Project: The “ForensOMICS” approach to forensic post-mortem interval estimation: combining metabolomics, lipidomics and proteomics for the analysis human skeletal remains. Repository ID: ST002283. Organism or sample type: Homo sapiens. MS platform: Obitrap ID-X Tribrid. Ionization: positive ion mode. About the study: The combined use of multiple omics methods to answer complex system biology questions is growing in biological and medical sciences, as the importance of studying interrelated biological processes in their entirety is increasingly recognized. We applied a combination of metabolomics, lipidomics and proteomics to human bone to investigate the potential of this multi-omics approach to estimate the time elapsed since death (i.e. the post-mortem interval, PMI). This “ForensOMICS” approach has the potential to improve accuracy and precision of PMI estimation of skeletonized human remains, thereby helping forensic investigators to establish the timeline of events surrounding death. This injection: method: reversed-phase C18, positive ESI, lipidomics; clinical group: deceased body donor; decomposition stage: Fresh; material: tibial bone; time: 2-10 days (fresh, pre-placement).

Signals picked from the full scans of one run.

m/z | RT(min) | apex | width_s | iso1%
447.2834 | 1.80 | 7.3e5 | 8 | 50
809.4086 | 1.80 | 5.8e5 | 4 | -
723.4664 | 1.80 | 3.1e5 | 7 | -
631.3929 | 1.81 | 1.6e6 | 6 | 60
920.5574 | 1.81 | 1.3e6 | 6 | 52
653.4060 | 1.81 | 1.0e6 | 7 | 76
675.9196 | 1.81 | 5.7e5 | 8 | 45
853.4337 | 1.81 | 5.0e5 | 5 | -
591.3878 | 1.81 | 4.8e5 | 2 | -
635.4142 | 1.81 | 4.4e5 | 5 | -
721.3563 | 1.81 | 4.0e5 | 4 | -
765.3826 | 1.81 | 4.0e5 | 5 | -
878.5373 | 1.81 | 3.2e5 | 6 | -
503.3356 | 1.81 | 2.7e5 | 10 | -
763.4923 | 1.82 | 1.3e6 | 8 | 71
741.4796 | 1.82 | 1.2e6 | 7 | 86
807.5180 | 1.82 | 8.8e5 | 8 | 73
1112.6730 | 1.82 | 6.2e5 | 8 | -
536.3362 | 1.82 | 5.8e5 | 13 | -
829.5310 | 1.82 | 5.1e5 | 7 | 99
1156.6985 | 1.82 | 4.9e5 | 4 | 59
677.3306 | 1.82 | 3.8e5 | 3 | -
851.5436 | 1.82 | 3.2e5 | 7 | 91
785.5052 | 1.83 | 9.6e5 | 8 | 96
613.3779 | 1.83 | 4.9e5 | 6 | -
612.3748 | 1.86 | 1.2e6 | 7 | -
697.4535 | 1.86 | 1.2e6 | 9 | 77
786.5080 | 1.86 | 6.3e5 | 8 | -
727.9529 | 1.86 | 5.1e5 | 5 | -
591.3877 | 1.86 | 5.1e5 | 3 | -
566.3568 | 1.86 | 4.8e5 | 7 | -
519.3775 | 1.86 | 4.5e5 | 3 | -
1045.5500 | 1.86 | 4.2e5 | 5 | -
524.3742 | 1.86 | 3.7e5 | 11 | -
583.0760 | 1.86 | 3.5e5 | 6 | -
679.4408 | 1.86 | 3.4e5 | 3 | -
500.3803 | 1.86 | 3.4e5 | 23 | -
607.7642 | 1.86 | 3.1e5 | 7 | -
499.3151 | 1.87 | 1.6e6 | 9 | 71
719.4669 | 1.87 | 1.4e6 | 6 | 64
675.4409 | 1.87 | 1.1e6 | 9 | 62
653.4280 | 1.87 | 9.9e5 | 9 | 72
568.3486 | 1.87 | 9.4e5 | 6 | 36
1113.6754 | 1.87 | 3.6e5 | 7 | -
913.4709 | 1.87 | 3.5e5 | 6 | -
1024.6206 | 1.88 | 1.5e6 | 7 | 53
1068.6466 | 1.88 | 1.1e6 | 7 | 65
705.4381 | 1.88 | 8.0e5 | 3 | 47
631.4146 | 1.88 | 7.7e5 | 6 | 73
524.3225 | 1.88 | 6.6e5 | 7 | 37
683.4248 | 1.88 | 6.1e5 | 8 | -
356.3531 | 1.88 | 4.5e5 | 10 | -
609.4015 | 1.88 | 4.4e5 | 7 | -
1168.8490 | 1.88 | 3.9e5 | 5 | -
957.4978 | 1.88 | 3.8e5 | 5 | 44
477.3020 | 1.89 | 6.5e5 | 6 | 68
480.2967 | 1.90 | 3.2e5 | 7 | 37
639.3985 | 1.91 | 1.2e6 | 7 | -
683.9265 | 1.91 | 5.7e5 | 7 | 55
869.4445 | 1.91 | 3.4e5 | 6 | -
825.4192 | 1.91 | 3.2e5 | 6 | -
437.3746 | 1.92 | 7.0e5 | 6 | -
727.4515 | 1.92 | 3.1e5 | 10 | -
661.4118 | 1.93 | 8.4e5 | 8 | 91
850.5220 | 1.94 | 6.5e5 | 8 | 21
356.2804 | 1.94 | 4.2e5 | 11 | -
587.3888 | 1.94 | 3.2e5 | 7 | -
489.3585 | 1.94 | 2.9e5 | 5 | -
408.3694 | 1.96 | 1.6e6 | 6 | 17
452.3957 | 1.96 | 1.5e6 | 7 | 36
639.9001 | 1.96 | 1.2e6 | 7 | 41
496.4219 | 1.96 | 1.1e6 | 7 | -
364.3431 | 1.96 | 7.4e5 | 7 | -
404.2806 | 1.96 | 5.1e5 | 6 | -
733.4824 | 1.96 | 4.9e5 | 8 | 74
393.2625 | 1.96 | 4.8e5 | 9 | -
395.3639 | 1.96 | 4.5e5 | 5 | -
636.4468 | 1.96 | 4.4e5 | 3 | -
488.3260 | 1.96 | 4.3e5 | 5 | -
651.4566 | 1.96 | 3.9e5 | 7 | -
432.3328 | 1.96 | 3.7e5 | 8 | 36
436.3644 | 1.96 | 3.7e5 | 9 | -
799.5206 | 1.96 | 3.5e5 | 6 | 69
553.7259 | 1.96 | 3.3e5 | 21 | -
463.3440 | 1.96 | 3.3e5 | 6 | -
636.3993 | 1.96 | 3.3e5 | 4 | -
358.3687 | 1.96 | 3.1e5 | 8 | -
821.5327 | 1.96 | 3.0e5 | 5 | 81
668.9842 | 1.96 | 2.8e5 | 12 | -
514.3590 | 1.96 | 2.7e5 | 5 | -
538.3510 | 1.97 | 1.1e6 | 11 | 32
416.3383 | 1.97 | 6.5e5 | 7 | -
777.5078 | 1.97 | 5.0e5 | 5 | 77
1172.7092 | 1.97 | 4.1e5 | 6 | 106
755.9965 | 1.97 | 4.0e5 | 5 | 46
568.3877 | 1.97 | 3.9e5 | 5 | 52
533.3844 | 1.97 | 3.8e5 | 6 | -
524.8636 | 1.97 | 3.8e5 | 6 | -
529.3330 | 1.98 | 1.2e6 | 6 | 46
1084.6572 | 1.98 | 1.2e6 | 5 | 91
